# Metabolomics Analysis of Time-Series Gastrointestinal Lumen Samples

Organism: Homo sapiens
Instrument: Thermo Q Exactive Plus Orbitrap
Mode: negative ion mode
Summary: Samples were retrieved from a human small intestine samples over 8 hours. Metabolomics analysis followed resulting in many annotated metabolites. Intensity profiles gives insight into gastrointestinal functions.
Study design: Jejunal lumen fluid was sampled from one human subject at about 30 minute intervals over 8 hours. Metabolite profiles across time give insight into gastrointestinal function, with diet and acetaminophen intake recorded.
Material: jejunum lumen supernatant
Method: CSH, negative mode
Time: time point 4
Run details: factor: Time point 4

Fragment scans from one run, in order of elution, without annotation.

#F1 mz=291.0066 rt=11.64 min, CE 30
126.9997:100 141.0154:44 232.9237:3 198.0308:3 141.0508:2 84.9892:2 198.0518:1 127.0361:1 99.0048:1

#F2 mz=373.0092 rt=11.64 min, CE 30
126.9997:100 141.0154:69 331.2660:7 141.0513:4 209.0033:4 127.0362:4 72.9916:2

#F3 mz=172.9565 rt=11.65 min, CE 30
154.9459:100 172.9566:19 76.9685:2 154.9160:1 94.9791:1

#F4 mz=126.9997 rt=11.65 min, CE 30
109.0597:100 77.8265:94 92.1627:86

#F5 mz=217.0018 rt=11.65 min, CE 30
174.9911:100 217.0019:81 132.9803:4 156.9417:4 196.9927:1

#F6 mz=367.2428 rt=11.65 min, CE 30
202.9862:100 217.0023:82 174.9908:30 201.2395:13 102.1106:8 127.1215:7 357.2265:7

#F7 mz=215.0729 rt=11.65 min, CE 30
215.0727:100 154.9459:37 149.1154:11 172.9564:7 147.0994:5 196.9931:5 143.9988:1 93.0521:1 92.0487:1 142.9952:1 138.0377:1 103.1392:1 164.8631:1 203.1832:1

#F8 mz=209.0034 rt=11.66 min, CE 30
126.9998:100 141.0155:19 76.9684:3 191.0552:3 99.0048:3 127.0367:3 84.9890:2 166.9820:2 81.0242:2

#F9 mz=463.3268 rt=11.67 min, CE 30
217.0017:100 403.3057:34 331.2659:10 380.3658:9 424.2579:8 456.5289:8

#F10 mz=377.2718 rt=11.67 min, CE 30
199.1322:100 103.2709:43

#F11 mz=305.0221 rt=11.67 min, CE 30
141.0154:100 141.0512:4 99.0050:3

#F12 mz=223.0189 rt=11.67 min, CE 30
141.0154:100 141.0496:4 99.0049:4 197.0684:3

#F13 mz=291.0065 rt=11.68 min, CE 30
126.9997:100 141.0154:46 141.0513:4 232.9235:3 198.0246:3 127.0360:2 84.9891:2 99.0048:1

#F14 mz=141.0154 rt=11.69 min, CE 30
134.1605:100 85.3105:97 96.8381:93 108.9308:90

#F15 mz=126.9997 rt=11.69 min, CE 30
104.1968:100 96.2243:90 79.3683:88 89.6557:85

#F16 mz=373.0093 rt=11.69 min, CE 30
126.9997:100 141.0154:66 331.2656:10 127.0358:4 141.0517:4 209.0019:2 267.8642:1 283.2260:1

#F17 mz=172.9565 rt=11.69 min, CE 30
154.9459:100 172.9565:20 76.9687:2 154.9770:1 127.1115:1

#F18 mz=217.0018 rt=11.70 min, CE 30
174.9910:100 217.0018:73 132.9807:4 156.9420:4 198.2475:2

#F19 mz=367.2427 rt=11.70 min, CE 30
202.9865:100 217.0021:72 174.9910:29 201.2308:10 345.3814:8

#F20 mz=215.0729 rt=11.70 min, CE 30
215.0728:100 154.9459:36 149.1155:12 172.9570:6 147.0994:5 196.9930:4 93.0520:3 138.0378:1 143.9987:1 142.9958:1 92.0489:1 139.0414:1 203.1676:1 78.9516:1

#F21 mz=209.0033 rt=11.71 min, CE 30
126.9997:100 141.0155:22 84.9891:7 166.9825:4 76.9684:3 191.0544:2 78.9575:2 127.0365:2 94.9791:2 73.9710:2

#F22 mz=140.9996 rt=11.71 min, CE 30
77.2024:100 77.0971:95 131.3873:94 109.2244:85

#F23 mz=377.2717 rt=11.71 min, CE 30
199.1462:100 182.9599:73 199.1281:65 216.8834:59 155.8223:49

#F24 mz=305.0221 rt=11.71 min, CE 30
141.0154:100 141.0509:4 99.0048:2

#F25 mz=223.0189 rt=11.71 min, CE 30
141.0154:100 99.0048:5 141.0495:4 140.9892:1

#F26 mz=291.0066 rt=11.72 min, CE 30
126.9997:100 141.0154:45 127.0362:4 232.9234:2 141.0515:2 84.9890:1 211.8412:1 99.0053:1

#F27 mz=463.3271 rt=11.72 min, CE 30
217.0018:100 403.3058:41 217.0378:13 174.9913:10 331.2643:9 88.9627:8 206.2368:7

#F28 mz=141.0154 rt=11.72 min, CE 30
90.4674:100

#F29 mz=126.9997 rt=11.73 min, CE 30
78.1385:100 84.2649:93 88.0481:86

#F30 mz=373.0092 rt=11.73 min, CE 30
126.9997:100 141.0155:63 331.2656:16 141.0523:3 209.0036:3 127.0362:2

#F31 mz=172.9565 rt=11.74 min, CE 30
154.9459:100 172.9565:20 76.9684:1 127.1112:1 154.9771:1

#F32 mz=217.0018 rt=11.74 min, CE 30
174.9911:100 217.0019:75 132.9803:5 156.9422:5

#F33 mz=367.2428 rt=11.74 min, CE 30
202.9859:100 217.0018:52 174.9908:19 304.1955:11 217.0375:11 203.0222:10 91.1246:9 70.0243:8 71.0894:8

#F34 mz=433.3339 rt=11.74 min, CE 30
197.1787:100 197.1567:51 118.9685:31 304.2204:30 377.9257:20 159.0073:19

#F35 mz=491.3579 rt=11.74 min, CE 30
391.2350:100 409.2459:51 168.1004:23 276.0636:23 85.0955:22

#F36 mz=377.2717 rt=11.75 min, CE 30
200.1351:100 200.1171:92 366.1630:71 89.5462:62 148.3752:61 104.5554:56 79.5476:55

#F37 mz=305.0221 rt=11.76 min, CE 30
141.0154:100 141.0501:4 99.0049:2

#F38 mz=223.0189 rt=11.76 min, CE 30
141.0154:100 99.0050:4 141.0520:3

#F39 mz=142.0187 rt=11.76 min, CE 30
108.9786:100 100.1828:95 73.4100:89 108.3568:86 92.8959:86 100.2379:83

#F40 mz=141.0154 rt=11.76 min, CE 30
72.3106:100 136.3682:90 96.0237:83 80.3951:79
